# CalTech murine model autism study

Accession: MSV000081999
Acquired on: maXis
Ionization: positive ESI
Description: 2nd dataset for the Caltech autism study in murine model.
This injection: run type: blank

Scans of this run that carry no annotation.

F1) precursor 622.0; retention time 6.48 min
strong (>30%): 622.0
medium (5-30%): 540.0 622.0 212.9 167.0 414.0 478.0
weak (<5%): 295.1 521.3 199.8

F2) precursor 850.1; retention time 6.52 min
strong (>30%): 808.0 850.0
medium (5-30%): 676.0 809.0 359.9 791.0 809.1 316.8
weak (<5%): 388.8 806.9

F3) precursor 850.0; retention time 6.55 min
strong (>30%): 808.0
medium (5-30%): 850.1 809.0 676.0 431.9 303.0 244.7 455.9 739.0 644.3

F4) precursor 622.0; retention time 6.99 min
strong (>30%): 622.0
medium (5-30%): 540.0 476.0 245.9 266.9 415.0 581.0 368.9 527.3 392.0

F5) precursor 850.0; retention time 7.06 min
strong (>30%): 808.0
medium (5-30%): 850.0 809.0 676.0 544.0 656.0
weak (<5%): 472.8 230.9 431.9 564.0

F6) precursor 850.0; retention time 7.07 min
strong (>30%): 808.0 850.0
medium (5-30%): 809.0 676.0 385.2 385.3 810.0 544.0 656.0 850.0

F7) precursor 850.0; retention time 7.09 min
strong (>30%): 808.0 850.0
medium (5-30%): 809.0 676.0 564.0 245.9 385.3
weak (<5%): 544.0 84.0

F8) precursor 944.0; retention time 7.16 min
strong (>30%): 944.0
medium (5-30%): 943.9 461.3 457.9 565.5 660.9 838.5 321.8 158.1 494.2

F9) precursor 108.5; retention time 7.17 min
strong (>30%): 98.5 96.0
medium (5-30%): 96.5 96.5 90.5 99.5 90.9

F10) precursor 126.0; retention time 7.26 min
strong (>30%): 85.0 124.0
medium (5-30%): 103.0 115.0 112.5 126.1 116.0

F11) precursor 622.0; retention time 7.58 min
strong (>30%): 622.0
medium (5-30%): 619.4 476.0 286.0 289.9 352.9 394.0 245.9 540.0 210.9

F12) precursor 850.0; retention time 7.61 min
strong (>30%): 808.0 850.1
medium (5-30%): 809.0 676.0 564.0 849.9 157.0 339.9 694.0 245.9

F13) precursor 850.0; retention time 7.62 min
strong (>30%): 808.0 850.0
medium (5-30%): 809.0 385.3 676.0 82.1 696.0 677.0 807.8 746.9

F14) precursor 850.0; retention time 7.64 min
strong (>30%): 808.0 850.0 809.0 385.3
medium (5-30%): 676.0 544.0 411.9 248.9 99.1 245.9

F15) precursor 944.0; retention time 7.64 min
strong (>30%): 944.0
medium (5-30%): 722.9 904.2 158.5 229.1 313.3 601.4 607.2 846.0 523.7

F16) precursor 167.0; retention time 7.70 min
strong (>30%): 85.0 162.0 126.0
medium (5-30%): 144.0 103.0 140.0 149.0 151.1 121.0 138.0

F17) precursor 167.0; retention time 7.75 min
strong (>30%): 85.0 162.0
medium (5-30%): 144.0 126.0 110.5 127.0 140.0 103.0 120.0 118.9

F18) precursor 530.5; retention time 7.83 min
strong (>30%): 519.5 511.0 519.0 520.0 528.5
medium (5-30%): 527.0 462.1 477.3 518.9 451.0

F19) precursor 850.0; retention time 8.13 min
strong (>30%): 808.0
medium (5-30%): 850.0 385.3 676.0 809.0 656.0 807.9 386.3 388.7 564.0

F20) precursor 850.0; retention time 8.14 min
strong (>30%): 808.0 850.0
medium (5-30%): 676.0 385.3 809.0 694.0 225.7 375.2 564.0 386.3

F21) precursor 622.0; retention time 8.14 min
strong (>30%): 622.0
medium (5-30%): 558.0 540.0 288.0 293.0 401.2 622.0 478.0 187.0 330.0

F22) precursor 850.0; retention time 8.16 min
strong (>30%): 808.0 850.0
medium (5-30%): 385.3 809.0 386.3 676.0 544.0 691.5 452.0 808.9

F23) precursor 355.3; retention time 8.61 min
strong (>30%): 355.3
medium (5-30%): 304.4 331.3 355.2 353.2 155.2 113.1 223.0 280.9 195.0

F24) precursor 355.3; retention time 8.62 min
strong (>30%): 355.3
medium (5-30%): 132.9 149.0 267.4 312.9 331.4 342.1 329.0 117.1 353.2

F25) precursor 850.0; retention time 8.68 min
strong (>30%): 808.0 385.3
medium (5-30%): 809.0 850.0 232.9 839.1 382.6 176.0 807.9 834.5

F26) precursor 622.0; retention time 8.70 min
strong (>30%): 622.0
medium (5-30%): 540.0 619.4 455.5 527.6 598.7 394.0 268.6 307.2 105.3

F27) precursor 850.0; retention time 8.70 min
strong (>30%): 808.0 385.3
medium (5-30%): 850.0 386.3 809.0 676.0 564.0 257.9 406.3 361.8

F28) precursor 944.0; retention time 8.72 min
strong (>30%): 944.0
medium (5-30%): 320.0 536.5 663.0 849.4 788.9 499.2 839.0 169.1 456.0

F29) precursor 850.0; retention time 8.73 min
strong (>30%): 808.0 385.3 850.0
medium (5-30%): 386.3 676.0 809.0 311.2 831.5 810.0 245.9

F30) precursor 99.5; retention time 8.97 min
strong (>30%): 99.5 88.0 79.0 88.0
medium (5-30%): 87.0

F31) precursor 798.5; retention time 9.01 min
strong (>30%): 538.5 539.5
medium (5-30%): 798.6 540.5 326.3 520.5

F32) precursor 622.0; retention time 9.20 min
strong (>30%): 622.0
medium (5-30%): 558.0 289.9 621.9 540.0
weak (<5%): 330.0 406.8 620.5 335.2 434.8

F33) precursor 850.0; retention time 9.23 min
strong (>30%): 808.0 385.3
medium (5-30%): 850.1 676.0 564.0 809.0 386.3 850.0 807.9 383.3

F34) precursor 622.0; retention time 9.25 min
strong (>30%): 622.0
medium (5-30%): 540.0 476.0 619.4 205.0 250.0 209.0 265.4
weak (<5%): 291.9 334.2

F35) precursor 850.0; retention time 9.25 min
strong (>30%): 808.0 850.0 385.3
medium (5-30%): 676.0 809.0 831.5 386.3 121.1 293.2 349.0

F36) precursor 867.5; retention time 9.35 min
strong (>30%): 385.3 386.3
medium (5-30%): 204.1 695.5 171.1
weak (<5%): 175.1 628.0 358.6 293.2 865.5

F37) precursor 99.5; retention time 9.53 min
strong (>30%): 97.0 99.5 88.5 97.5

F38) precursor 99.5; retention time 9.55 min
strong (>30%): 99.5 88.0 97.5
medium (5-30%): 90.5 89.0

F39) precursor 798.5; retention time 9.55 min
strong (>30%): 538.5 539.5
medium (5-30%): 798.6 326.3 520.5 538.5

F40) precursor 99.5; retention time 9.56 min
strong (>30%): 99.5 97.0 88.0
medium (5-30%): 79.0 89.0 97.0 76.9 98.0

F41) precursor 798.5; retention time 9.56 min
strong (>30%): 538.5 539.5
medium (5-30%): 798.6 540.5 326.3 520.5
weak (<5%): 308.3 637.5

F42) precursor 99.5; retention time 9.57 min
strong (>30%): 97.0 99.5 98.0

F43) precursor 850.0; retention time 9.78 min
strong (>30%): 808.0 850.1
medium (5-30%): 385.3 809.0 676.0 428.3 838.9 386.3 319.9 79.1

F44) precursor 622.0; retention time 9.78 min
strong (>30%): 622.0
medium (5-30%): 619.5 334.2 620.4 227.9 622.0 243.9 540.0 619.4 335.2

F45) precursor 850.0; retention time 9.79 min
strong (>30%): 808.0
medium (5-30%): 850.0 385.3 809.0 133.1 676.0 564.0 204.1 807.9 138.0

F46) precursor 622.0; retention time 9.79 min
strong (>30%): 622.0
medium (5-30%): 619.4 332.0 394.0 619.5 620.5 184.1 454.7 618.5
weak (<5%): 297.4

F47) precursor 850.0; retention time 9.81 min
strong (>30%): 808.0 850.0
medium (5-30%): 385.3 809.0 245.9 386.3 133.1 831.5 832.5 564.0

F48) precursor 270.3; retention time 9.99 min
strong (>30%): 270.3
medium (5-30%): 250.0 236.5 260.2 88.1 186.9 117.0 116.9 270.2
weak (<5%): 251.2

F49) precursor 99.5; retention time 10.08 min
strong (>30%): 97.0 99.5 97.5
medium (5-30%): 88.0 99.5 90.5

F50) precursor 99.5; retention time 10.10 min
strong (>30%): 99.5 97.0 99.5 97.5 88.0 97.2 88.0
medium (5-30%): 88.5

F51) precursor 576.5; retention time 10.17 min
strong (>30%): 352.2 576.5 334.2
medium (5-30%): 353.3 335.2 124.0 252.3 242.2 125.0 529.5

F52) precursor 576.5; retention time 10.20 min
strong (>30%): 576.5 352.3 334.2
medium (5-30%): 558.4 124.0 353.3 336.2 253.3 559.5 527.1

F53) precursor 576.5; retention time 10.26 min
strong (>30%): 352.2 334.2 576.5 558.5 576.4
medium (5-30%): 353.3 120.0 199.2 573.4 559.5

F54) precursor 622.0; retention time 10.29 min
strong (>30%): 622.0
medium (5-30%): 618.5 117.1 540.0 619.4 620.4 159.1 335.2 336.2 175.1

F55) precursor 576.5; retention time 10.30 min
strong (>30%): 352.3 576.5 334.2 353.3 558.5
medium (5-30%): 124.0 538.7 124.0 458.8 285.9

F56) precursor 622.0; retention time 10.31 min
strong (>30%): 622.0
medium (5-30%): 619.5 620.5 620.4 618.5 619.4 334.2 456.0 621.9 246.9

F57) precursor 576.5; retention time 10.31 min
strong (>30%): 352.2 334.2 576.5
medium (5-30%): 124.0 353.3 335.2 252.3 558.5 253.3 488.1

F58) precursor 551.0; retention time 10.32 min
strong (>30%): 537.0 87.0 528.0
medium (5-30%): 287.2 538.0 547.5 405.7 208.1 539.5 527.8

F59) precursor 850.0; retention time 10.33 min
strong (>30%): 808.0 850.0
medium (5-30%): 809.0 385.3 138.1 564.0 807.9 245.9 784.0 831.5

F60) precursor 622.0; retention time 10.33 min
strong (>30%): 622.0
medium (5-30%): 267.9 540.0 619.5 618.5 620.4 478.0 284.3 620.4 352.3

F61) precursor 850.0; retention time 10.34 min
strong (>30%): 808.0 850.1
medium (5-30%): 809.0 676.0 138.1 385.3 204.1 255.0 202.0 414.3

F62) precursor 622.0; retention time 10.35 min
strong (>30%): 622.0
medium (5-30%): 620.4 619.5 620.5 618.5 581.0 619.4 253.2 394.0 232.9

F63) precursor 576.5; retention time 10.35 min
strong (>30%): 352.3 576.5 334.2
medium (5-30%): 335.2 576.4 124.0 558.5 353.2 195.2 370.7

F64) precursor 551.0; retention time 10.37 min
strong (>30%): 537.0 528.0 539.5 526.5 116.0 300.3 551.4
medium (5-30%): 379.1 329.5 548.7

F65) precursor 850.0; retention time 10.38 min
strong (>30%): 808.0 850.0
medium (5-30%): 809.0 676.0 385.3 184.1 204.1 564.0 138.1 847.5

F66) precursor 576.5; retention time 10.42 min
strong (>30%): 576.5 352.3 334.2
medium (5-30%): 558.4 335.2 353.3 239.2 242.3 335.2 509.6

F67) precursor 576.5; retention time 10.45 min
strong (>30%): 576.5 352.3 334.2
medium (5-30%): 558.5 353.2 529.5 252.3 572.3 137.0 271.4

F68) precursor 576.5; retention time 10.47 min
strong (>30%): 334.2 576.5 352.2
medium (5-30%): 573.4 558.5 253.3 335.2 259.1 124.0 352.7

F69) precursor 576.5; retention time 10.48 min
strong (>30%): 352.3 334.2 576.5
medium (5-30%): 335.2 353.3 558.5 124.0 354.3 545.6 252.3

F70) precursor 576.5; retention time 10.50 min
strong (>30%): 352.3 576.5 334.2
medium (5-30%): 353.3 124.0 558.5 335.3 95.1 350.7 135.0

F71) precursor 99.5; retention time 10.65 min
strong (>30%): 99.5
medium (5-30%): 99.5 82.5 88.5 88.0 97.5 98.0 99.3 97.0 99.8

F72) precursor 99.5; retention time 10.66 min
strong (>30%): 99.5
medium (5-30%): 98.0 97.0 88.0 87.0 89.0

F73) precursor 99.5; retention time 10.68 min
strong (>30%): 97.0 99.5 88.0
medium (5-30%): 79.0 90.5 74.9 88.2 92.9

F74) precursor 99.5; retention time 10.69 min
strong (>30%): 99.5 97.0
medium (5-30%): 98.0 82.2 91.5 95.5 98.0 74.9 76.9

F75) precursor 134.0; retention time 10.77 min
strong (>30%): 116.0 134.0
medium (5-30%): 122.0 108.0 74.9 124.0 109.5 100.5 117.0 101.5

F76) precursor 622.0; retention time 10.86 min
strong (>30%): 622.0
medium (5-30%): 348.3 620.4 618.5 334.2 601.5 290.9 600.5 253.2 620.5

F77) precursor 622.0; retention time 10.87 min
strong (>30%): 622.0
medium (5-30%): 619.5 620.4 618.5 600.5 349.3 352.0 619.4 254.2 318.1

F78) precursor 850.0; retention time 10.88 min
strong (>30%): 808.0 850.0
medium (5-30%): 809.0 204.1 847.6 676.0 195.0 168.1 281.1 237.0

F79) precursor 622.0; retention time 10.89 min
strong (>30%): 622.0 618.5
medium (5-30%): 348.3 620.4 601.5 334.2 619.4 619.5 600.5 476.0

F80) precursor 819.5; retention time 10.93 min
strong (>30%): 337.3 184.1 385.3 338.3
medium (5-30%): 815.7 386.3 125.1 204.1 816.5 159.1

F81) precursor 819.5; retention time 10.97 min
strong (>30%): 337.3 385.3
medium (5-30%): 184.1 338.3 816.7 339.3 81.1 386.3
weak (<5%): 95.1

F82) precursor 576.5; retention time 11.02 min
strong (>30%): 352.3 334.2 576.5 558.5
medium (5-30%): 353.3 252.3 573.5 338.2 354.3 576.3

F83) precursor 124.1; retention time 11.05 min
strong (>30%): 124.1
medium (5-30%): 102.5 124.0 80.1 124.0
weak (<5%): 103.0

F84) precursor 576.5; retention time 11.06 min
strong (>30%): 352.3 334.2 576.5
medium (5-30%): 124.0 338.2 559.4 558.5 576.4 142.4 153.9

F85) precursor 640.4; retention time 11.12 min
strong (>30%): 640.4
medium (5-30%): 638.4 87.0 637.9
weak (<5%): 618.4 622.5 200.1 533.3 203.1 353.2

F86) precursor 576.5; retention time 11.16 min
strong (>30%): 576.5 334.2 352.2
medium (5-30%): 139.8 124.0 558.4 334.3 335.2 177.1 539.3

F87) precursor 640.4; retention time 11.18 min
strong (>30%): 640.4
medium (5-30%): 638.4 637.9 200.1 637.9
weak (<5%): 622.4 617.9 203.1 262.8 191.1

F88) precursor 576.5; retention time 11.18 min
strong (>30%): 576.5 334.2 352.2 124.0
medium (5-30%): 558.4 353.3 320.2 252.3 336.2 138.1

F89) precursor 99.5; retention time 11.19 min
strong (>30%): 97.0 99.5 88.0
medium (5-30%): 89.8 76.9 90.0 99.9 78.4

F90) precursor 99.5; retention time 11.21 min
strong (>30%): 99.5 97.0
medium (5-30%): 88.0 98.0 91.5 89.0 83.1 74.9

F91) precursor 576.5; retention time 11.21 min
strong (>30%): 576.5 334.2 352.2 558.5
medium (5-30%): 366.3 559.4 124.0 576.4 348.2 297.2

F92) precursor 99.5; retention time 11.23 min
strong (>30%): 99.5 97.0
medium (5-30%): 88.0 98.0 89.0 99.3 97.1 74.9

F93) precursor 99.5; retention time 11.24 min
strong (>30%): 99.5 97.0
medium (5-30%): 88.5 98.0 99.4 89.0

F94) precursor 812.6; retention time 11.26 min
strong (>30%): 552.5 553.5
medium (5-30%): 184.1 326.3 650.5 812.6 554.5 535.5 534.5 308.3

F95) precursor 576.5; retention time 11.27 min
strong (>30%): 576.5 334.2 352.2
medium (5-30%): 336.2 335.2 505.4 252.3 338.2 573.3 229.6

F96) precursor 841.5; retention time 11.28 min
strong (>30%): 841.5 505.2
medium (5-30%): 385.3 337.3 313.3 457.2 195.0 386.3 184.1 507.3

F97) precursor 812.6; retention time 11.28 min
strong (>30%): 552.5 553.5
medium (5-30%): 184.1 326.3 535.5 650.5 812.6 414.3
weak (<5%): 266.3 295.0

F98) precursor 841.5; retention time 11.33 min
strong (>30%): 505.2 841.5 457.2 385.3 506.2 337.3
medium (5-30%): 338.3 407.3 317.1 841.4

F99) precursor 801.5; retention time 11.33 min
strong (>30%): 337.3 538.5
medium (5-30%): 184.1 338.3 385.3 386.3 798.6 539.5 801.5 540.5

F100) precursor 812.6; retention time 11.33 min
strong (>30%): 552.5 184.1 553.5
medium (5-30%): 812.6 650.5 326.3 554.5 810.6
weak (<5%): 145.1 200.1

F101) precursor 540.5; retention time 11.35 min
strong (>30%): 540.5 300.3 282.3
medium (5-30%): 540.5 283.2 538.5 95.1 108.1 265.3 285.3

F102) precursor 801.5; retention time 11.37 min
strong (>30%): 337.3
medium (5-30%): 338.3 385.3 539.5 538.5 184.1 798.6 161.1 647.5 385.1

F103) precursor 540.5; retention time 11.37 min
strong (>30%): 540.5 300.3 282.3
medium (5-30%): 301.3 142.0 284.3 537.6 452.0 529.8 233.2

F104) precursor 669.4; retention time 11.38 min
strong (>30%): 669.4
medium (5-30%): 667.0 667.5 87.0 669.6
weak (<5%): 646.9 666.9 649.5 667.4 203.1

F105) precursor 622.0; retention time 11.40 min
strong (>30%): 622.0
medium (5-30%): 619.5 618.5 619.4 620.4 601.5 348.3 253.2 349.3 600.5

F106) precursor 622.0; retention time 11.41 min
strong (>30%): 622.0
medium (5-30%): 348.3 619.4 619.5 618.5 349.3 620.4 620.5 206.1 602.5

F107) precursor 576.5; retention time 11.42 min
strong (>30%): 576.5 334.2 352.3 124.0 338.2
medium (5-30%): 320.2 157.1 353.2 573.4 206.1

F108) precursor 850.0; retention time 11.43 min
strong (>30%): 808.0 850.0
medium (5-30%): 387.3 676.0 809.0 204.1 385.3 313.3 564.0 138.1

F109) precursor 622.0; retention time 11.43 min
strong (>30%): 622.0
medium (5-30%): 619.5 600.5 620.4 618.5 619.4 620.5 254.2 99.1 620.4

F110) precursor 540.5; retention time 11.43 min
strong (>30%): 540.5 282.3
medium (5-30%): 300.3 538.5 87.0 537.5 155.1 519.5 520.3 540.3

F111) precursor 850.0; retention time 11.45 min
strong (>30%): 808.0 850.0
medium (5-30%): 195.0 809.0 385.3 676.0 847.0 807.9 564.0 204.1

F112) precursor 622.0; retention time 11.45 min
strong (>30%): 622.0
medium (5-30%): 619.4 620.4 348.3 157.1 600.5 620.5 270.2 540.0 620.4

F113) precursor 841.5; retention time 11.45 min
strong (>30%): 841.5 457.2 505.2
medium (5-30%): 337.3 184.1 385.3 458.2 506.2 487.2 378.3

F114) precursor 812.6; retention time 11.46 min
strong (>30%): 552.5 184.1
medium (5-30%): 553.5 308.3 326.3 145.1 650.5 651.5 552.4 185.1

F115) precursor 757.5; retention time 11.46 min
strong (>30%): 757.5 184.1
medium (5-30%): 755.0 755.5 757.3
weak (<5%): 313.2 339.3 746.5 674.4 658.4

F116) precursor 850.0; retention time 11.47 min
strong (>30%): 808.0
medium (5-30%): 850.0 809.0 847.6 507.3 195.0 676.0 847.6 184.1 564.0

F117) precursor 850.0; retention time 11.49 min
strong (>30%): 808.0
medium (5-30%): 850.0 809.0 245.9 195.0 676.0 847.6 849.7 807.9 184.1

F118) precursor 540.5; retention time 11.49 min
strong (>30%): 540.5 300.3
medium (5-30%): 282.3 537.5 162.9 299.3 301.3 413.8 478.8 227.1
